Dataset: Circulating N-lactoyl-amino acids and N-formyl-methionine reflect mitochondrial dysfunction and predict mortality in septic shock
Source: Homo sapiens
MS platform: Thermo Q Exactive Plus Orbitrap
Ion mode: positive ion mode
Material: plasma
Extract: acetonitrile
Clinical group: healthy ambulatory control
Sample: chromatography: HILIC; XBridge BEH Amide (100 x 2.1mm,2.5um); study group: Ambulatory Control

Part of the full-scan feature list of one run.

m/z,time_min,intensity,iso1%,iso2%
524.768,6.54,1.7e5,-,-
217.082,6.54,1.7e5,-,-
257.932,6.54,1.7e5,-,-
622.735,6.54,1.6e5,-,-
133.061,6.54,1.6e5,-,-
240.906,6.54,1.5e5,-,-
108.056,6.54,1.5e5,-,-
86.060,6.54,1.5e5,-,-
213.087,6.54,1.4e5,-,-
231.098,6.54,1.4e5,-,-
305.145,6.54,1.4e5,-,-
203.103,6.54,1.3e5,-,-
413.034,6.54,1.2e5,-,-
384.832,6.54,1.2e5,-,-
148.060,6.54,1.2e5,-,-
106.050,6.54,1.1e5,-,-
172.072,6.54,1.1e5,-,-
309.129,6.54,1.0e5,-,-
348.070,6.54,9.3e4,-,-
171.076,6.54,8.8e4,-,-
375.187,6.54,8.8e4,-,-
497.095,6.54,8.4e4,-,-
166.916,6.54,8.3e4,-,-
300.844,6.54,8.2e4,-,-
742.684,6.54,8.0e4,-,-
214.032,6.54,7.9e4,-,-
497.831,6.54,7.3e4,-,-
192.050,6.54,7.2e4,-,-
115.050,6.54,7.0e4,-,-
285.119,6.54,6.7e4,-,-
286.866,6.54,6.6e4,-,-
518.760,6.54,6.4e4,-,-
89.035,6.54,6.1e4,-,-
122.060,6.54,5.9e4,-,-
228.098,6.54,5.5e4,-,-
576.947,6.54,5.4e4,-,-
117.066,6.54,5.2e4,-,-
238.092,6.54,5.0e4,-,-
311.124,6.54,4.7e4,-,-
119.086,6.54,4.6e4,-,-
243.134,6.54,4.5e4,-,-
696.896,6.54,4.4e4,-,-
135.080,6.54,4.3e4,-,-
194.102,6.54,4.3e4,-,-
122.096,6.54,4.2e4,-,-
318.059,6.54,4.1e4,-,-
214.090,6.54,4.0e4,-,-
175.108,6.54,3.8e4,-,-
439.984,6.54,3.6e4,-,-
760.583,6.54,3.6e4,-,-
263.887,6.54,3.4e4,-,-
279.102,6.54,3.3e4,-,-
108.044,6.54,3.3e4,-,-
205.947,6.54,3.2e4,-,-
250.988,6.54,3.1e4,-,-
78.046,6.54,3.0e4,-,-
85.028,6.54,3.0e4,-,-
308.847,6.54,2.9e4,-,-
158.912,6.56,1.4e5,-,-
90.055,6.56,1.4e5,-,-
398.811,6.56,1.3e5,-,-
644.717,6.56,6.8e4,-,-
420.792,6.56,5.7e4,-,-
363.223,6.56,5.0e4,-,-
540.742,6.56,4.5e4,-,-
152.071,6.56,4.0e4,-,-
178.035,6.56,3.7e4,-,-
264.892,6.56,3.3e4,-,-
306.852,6.58,3.3e5,-,-
143.118,6.58,2.8e5,-,-
426.801,6.58,1.2e5,-,-
448.783,6.58,6.7e4,-,-
442.775,6.58,3.4e4,-,-
122.081,6.61,6.2e5,-,-
180.894,6.61,1.9e5,-,-
136.062,6.61,1.1e5,-,-
346.844,6.61,7.8e4,-,-
388.855,6.61,7.7e4,-,-
322.825,6.61,6.8e4,-,-
101.035,6.61,4.1e4,-,-
428.847,6.61,3.4e4,-,-
139.050,6.61,3.2e4,-,-
178.059,6.63,9.0e5,-,-
169.058,6.63,3.3e5,-,-
180.088,6.63,1.4e5,-,-
162.076,6.63,1.4e5,-,-
229.130,6.63,5.0e4,-,-
144.066,6.63,4.5e4,-,-
101.071,6.65,2.5e5,-,-
127.050,6.65,2.4e5,-,-
194.118,6.65,2.2e5,-,-
318.129,6.65,2.1e5,-,-
365.174,6.65,2.0e5,-,-
157.061,6.65,1.7e5,-,-
136.022,6.65,1.5e5,-,-
145.061,6.65,9.7e4,-,-
262.103,6.65,8.5e4,-,-
73.076,6.65,8.2e4,-,-
182.081,6.65,7.0e4,-,-
143.081,6.67,7.0e5,-,-
88.039,6.67,4.1e5,-,-
78.768,6.67,2.9e5,-,-
145.097,6.67,2.4e5,-,-
217.082,6.67,1.9e5,-,-
158.092,6.67,1.7e5,-,-
351.013,6.67,1.7e5,-,-
915.225,6.69,9.2e5,28,-
146.044,6.69,4.2e5,-,-
75.947,6.69,3.2e5,-,-
236.089,6.69,1.6e5,-,-
86.060,6.71,7.6e5,-,-
627.127,6.71,5.7e5,-,-
73.399,6.71,2.1e5,-,-
72.081,6.71,1.9e5,-,-
347.016,6.71,1.8e5,-,-
70.065,6.71,1.3e5,-,-
349.054,6.72,8.6e5,-,-
371.075,6.72,8.4e5,-,-
665.074,6.72,8.0e5,-,-
331.547,6.72,6.8e5,-,-
498.059,6.72,5.8e5,-,-
339.035,6.72,4.9e5,-,-
826.100,6.72,4.9e5,-,-
175.031,6.72,4.5e5,-,-
376.064,6.72,4.0e5,-,-
74.060,6.72,3.8e5,-,-
676.046,6.72,3.5e5,-,-
77.800,6.72,3.5e5,-,-
390.082,6.72,3.4e5,-,-
82.759,6.72,3.4e5,-,-
310.070,6.72,2.8e5,-,-
73.524,6.72,2.2e5,-,-
292.737,6.72,2.2e5,-,-
140.001,6.72,2.0e5,-,-
101.047,6.72,1.8e5,-,-
661.582,6.74,6.0e5,-,-
166.026,6.74,5.7e5,-,-
328.081,6.74,5.6e5,-,-
114.066,6.74,3.8e5,-,-
83.060,6.74,3.4e5,-,-
369.001,6.74,3.4e5,-,-
307.113,6.74,3.3e5,-,-
429.012,6.74,2.7e5,-,-
205.082,6.74,2.2e5,-,-
85.076,6.74,2.0e5,-,-
75.945,6.74,1.5e5,-,-
176.055,6.74,1.4e5,-,-
507.055,6.76,4.4e5,-,-
293.173,6.76,3.6e5,-,-
134.045,6.76,1.8e5,-,-
113.071,6.76,1.7e5,-,-
125.986,6.76,1.3e5,-,-
130.050,6.78,8.0e5,-,-
349.017,6.78,3.8e5,-,-
97.076,6.78,1.0e5,-,-
315.095,6.80,8.0e5,16,-
683.063,6.80,4.2e5,-,-
203.139,6.80,3.1e5,-,-
122.081,6.80,2.8e5,-,-
315.264,6.80,1.9e5,-,-
315.115,6.80,1.5e5,-,-
124.037,6.80,1.5e5,-,-
975.154,6.80,1.5e5,60,-
130.086,6.80,1.4e5,-,-
204.123,6.80,9.1e4,-,-
758.569,6.80,8.8e4,-,-
332.057,6.82,6.9e5,-,-
118.123,6.82,3.8e5,-,-
393.057,6.82,3.0e5,-,-
74.096,6.82,2.9e5,-,-
667.099,6.82,2.5e5,-,-
629.152,6.82,1.8e5,31,-
309.093,6.82,1.7e5,-,-
132.077,6.82,1.7e5,-,-
705.046,6.82,1.3e5,-,-
81.045,6.82,1.3e5,-,-
256.300,6.82,1.1e5,-,-
351.159,6.82,1.0e5,-,-
203.103,6.82,6.1e4,-,-
372.101,6.82,5.2e4,-,-
146.081,6.82,5.1e4,-,-
375.008,6.84,5.3e5,13,-
407.213,6.84,1.6e5,-,-
315.018,6.84,1.3e5,-,-
132.102,6.84,1.0e5,-,-
182.081,6.84,9.8e4,-,-
390.982,6.84,8.1e4,-,-
315.131,6.84,7.8e4,-,-
133.061,6.84,7.5e4,-,-
997.136,6.84,6.8e4,-,-
250.111,6.84,6.5e4,-,-
178.090,6.84,5.2e4,-,-
277.103,6.84,4.3e4,-,-
188.092,6.84,4.2e4,-,-
451.005,6.84,4.1e4,-,-
104.071,6.86,2.0e5,-,-
124.087,6.86,1.8e5,-,-
403.084,6.86,7.5e4,-,-
171.076,6.86,6.4e4,-,-
355.113,6.86,5.9e4,-,-
408.179,6.86,4.3e4,-,-
473.149,6.88,3.2e5,-,-
451.203,6.88,2.0e5,21,-
215.016,6.88,1.7e5,-,-
451.167,6.88,1.3e5,-,-
127.050,6.88,1.1e5,-,-
353.035,6.88,1.1e5,-,-
73.076,6.88,8.8e4,-,-
357.207,6.88,8.5e4,-,-
351.188,6.88,7.8e4,-,-
148.060,6.88,7.4e4,-,-
328.198,6.88,7.3e4,-,-
145.061,6.88,6.8e4,-,-
171.096,6.88,6.7e4,-,-
651.135,6.88,6.3e4,-,-
375.187,6.88,6.1e4,-,-
104.107,6.88,6.1e4,-,-
409.104,6.88,5.9e4,-,-
727.029,6.88,4.9e4,-,-
435.029,6.88,3.1e4,-,-
98.096,6.88,3.1e4,-,-
288.004,6.88,3.0e4,-,-
177.087,6.90,7.7e5,-,-
282.058,6.90,7.0e5,-,-
176.103,6.90,2.2e5,-,-
419.177,6.90,2.0e5,15,-
689.081,6.90,1.0e5,30,-
211.069,6.90,9.6e4,-,-
284.053,6.90,6.7e4,-,-
198.037,6.90,6.5e4,-,-
711.062,6.90,5.7e4,-,-
357.233,6.90,4.6e4,-,-
188.176,6.90,4.4e4,-,-
214.032,6.90,4.0e4,-,-
109.076,6.90,3.4e4,-,-
312.156,6.90,3.0e4,-,-
84.044,6.92,5.2e5,-,-
257.074,6.92,4.2e5,10,-
342.188,6.92,4.0e5,-,-
359.043,6.92,4.0e5,11,-
80.049,6.92,3.9e5,-,-
317.056,6.92,3.1e5,-,-
396.990,6.92,1.7e5,-,-
157.061,6.92,1.1e5,-,-
457.010,6.92,7.4e4,-,-
370.999,6.92,6.4e4,-,-
450.158,6.92,6.3e4,-,-
174.087,6.92,5.7e4,-,-
227.064,6.92,5.7e4,-,-
324.149,6.92,5.0e4,-,-
263.056,6.92,4.5e4,-,-
412.964,6.92,4.5e4,-,-
156.069,6.92,4.5e4,-,-
375.017,6.92,4.2e4,-,-
386.124,6.92,4.2e4,-,-
273.049,6.92,4.0e4,-,-
286.104,6.92,4.0e4,-,-
197.053,6.92,4.0e4,-,-
217.129,6.92,3.9e4,-,-
279.101,6.92,3.6e4,-,-
288.087,6.92,3.4e4,-,-
330.098,6.92,3.2e4,-,-
783.571,6.92,3.1e4,-,-
170.092,6.94,7.5e5,-,-
104.992,6.94,2.8e5,-,-
100.112,6.94,2.2e5,-,-
132.077,6.94,2.1e5,-,-
300.167,6.94,1.5e5,-,-
381.025,6.94,1.5e5,-,-
135.096,6.94,1.4e5,-,-
90.055,6.94,1.2e5,-,-
162.076,6.94,8.8e4,-,-
522.203,6.94,8.3e4,-,-
232.140,6.94,7.8e4,-,-
277.139,6.94,6.5e4,-,-
478.992,6.94,6.1e4,-,-
109.060,6.94,6.0e4,-,-
320.034,6.94,5.8e4,-,-
129.102,6.94,5.3e4,-,-
318.129,6.94,5.0e4,-,-
175.108,6.94,4.6e4,-,-
172.172,6.94,4.5e4,-,-
279.056,6.94,3.8e4,-,-
283.160,6.94,3.7e4,-,-
139.050,6.94,3.7e4,-,-
289.071,6.94,3.7e4,-,-
673.116,6.94,3.6e4,-,-
494.967,6.94,3.4e4,-,-
239.106,6.94,3.4e4,-,-
93.045,6.94,3.3e4,-,-
271.090,6.94,3.2e4,-,-
268.102,6.94,3.1e4,-,-
527.158,6.96,1.4e5,-,-
347.121,6.96,1.3e5,-,-
359.124,6.96,1.3e5,-,-
353.141,6.96,1.1e5,-,-
317.132,6.96,1.0e5,-,-
543.132,6.96,6.0e4,-,-
403.007,6.96,5.8e4,-,-
339.126,6.96,5.3e4,-,-
336.008,6.96,4.7e4,-,-
501.198,6.96,3.9e4,-,-
108.056,6.96,3.7e4,-,-
173.128,6.96,3.5e4,-,-
173.092,6.96,3.3e4,-,-
331.147,6.98,2.6e5,13,-
323.152,6.98,9.3e4,-,-
157.074,7.00,7.6e4,-,-
239.139,7.00,6.2e4,-,-
199.069,7.00,4.6e4,-,-
247.140,7.02,3.3e5,9,-
169.058,7.02,2.9e5,-,-
255.134,7.02,1.4e5,-,-
198.085,7.02,9.0e4,-,-
430.161,7.02,7.5e4,-,-
219.134,7.02,6.8e4,-,-
214.059,7.02,6.5e4,-,-
332.193,7.02,6.1e4,-,-
155.043,7.02,4.6e4,-,-
446.135,7.02,3.6e4,-,-
319.161,7.02,3.5e4,-,-
291.155,7.05,1.7e5,13,-
297.175,7.05,1.5e5,-,-
314.182,7.05,6.3e4,-,-
119.082,7.07,5.4e4,-,-
263.013,7.09,7.9e5,6,9
278.987,7.09,4.0e5,6,11
284.995,7.09,2.7e5,6,8
300.969,7.09,4.1e4,-,-
346.969,7.09,3.5e4,-,-
322.077,7.09,3.0e4,-,-
151.983,7.09,3.0e4,-,-
593.050,7.09,2.9e4,-,-
185.032,7.11,1.2e5,-,-
151.048,7.11,4.3e4,-,-
178.059,7.13,2.3e5,-,-
306.977,7.13,1.4e5,-,-
194.033,7.13,6.0e4,-,-
196.010,7.13,5.0e4,-,-
239.001,7.13,4.1e4,-,-
233.150,7.15,1.8e5,-,-
242.090,7.15,1.3e5,-,-
226.116,7.17,2.2e5,8,-
204.134,7.17,1.1e5,-,-
315.068,7.22,8.7e4,-,-
302.135,7.24,7.0e4,-,-
370.073,7.26,4.6e4,-,-
164.921,7.28,1.1e5,-,-
530.788,7.28,7.1e4,21,-
281.048,7.28,5.1e4,-,-
318.177,7.28,3.3e4,-,-
402.098,7.28,3.1e4,-,-
290.171,7.30,8.8e4,-,-
657.221,7.30,5.2e4,-,-
184.073,7.35,6.1e5,5,-
206.055,7.35,9.2e4,-,-
375.098,7.35,6.1e4,-,-
531.289,7.35,4.9e4,-,-
232.140,7.35,4.5e4,-,-
427.095,7.35,4.5e4,-,-
304.162,7.37,5.5e5,12,-
315.068,7.37,7.7e4,-,-
142.939,7.37,6.4e4,-,-
160.901,7.37,5.7e4,-,-
290.146,7.37,4.8e4,-,-
146.926,7.37,4.3e4,-,-
538.785,7.37,3.9e4,59,-
280.962,7.37,3.4e4,-,-
288.167,7.41,4.4e4,-,-
252.972,7.44,3.6e4,-,-
276.155,7.46,9.6e4,-,-
258.980,7.46,7.8e4,-,-
262.140,7.46,4.0e4,-,-
144.928,7.52,5.5e5,-,-
274.910,7.52,5.9e4,-,-
202.886,7.52,4.8e4,-,-
316.921,7.52,3.2e4,-,-
188.116,7.55,5.0e4,-,-
172.108,7.55,4.2e4,-,-
168.946,7.57,1.9e5,-,-
361.020,7.57,7.0e4,-,-
259.140,7.57,6.9e4,-,-
184.920,7.57,6.3e4,-,-
375.224,7.57,4.7e4,-,-
164.074,7.59,2.7e5,9,6
236.998,7.59,1.8e5,-,-
234.918,7.59,1.8e5,-,-
204.148,7.59,1.7e5,-,-
158.129,7.59,1.0e5,-,-
250.892,7.59,6.9e4,-,-
186.912,7.61,1.8e5,-,-
226.904,7.61,8.1e4,-,-
268.915,7.61,4.3e4,-,-
242.878,7.61,3.2e4,-,-
219.170,7.61,3.1e4,-,-
164.930,7.68,6.0e5,-,-
399.144,7.68,1.2e5,-,-
226.988,7.68,7.6e4,-,-
250.949,7.68,6.7e4,-,-
284.889,7.68,5.7e4,-,-
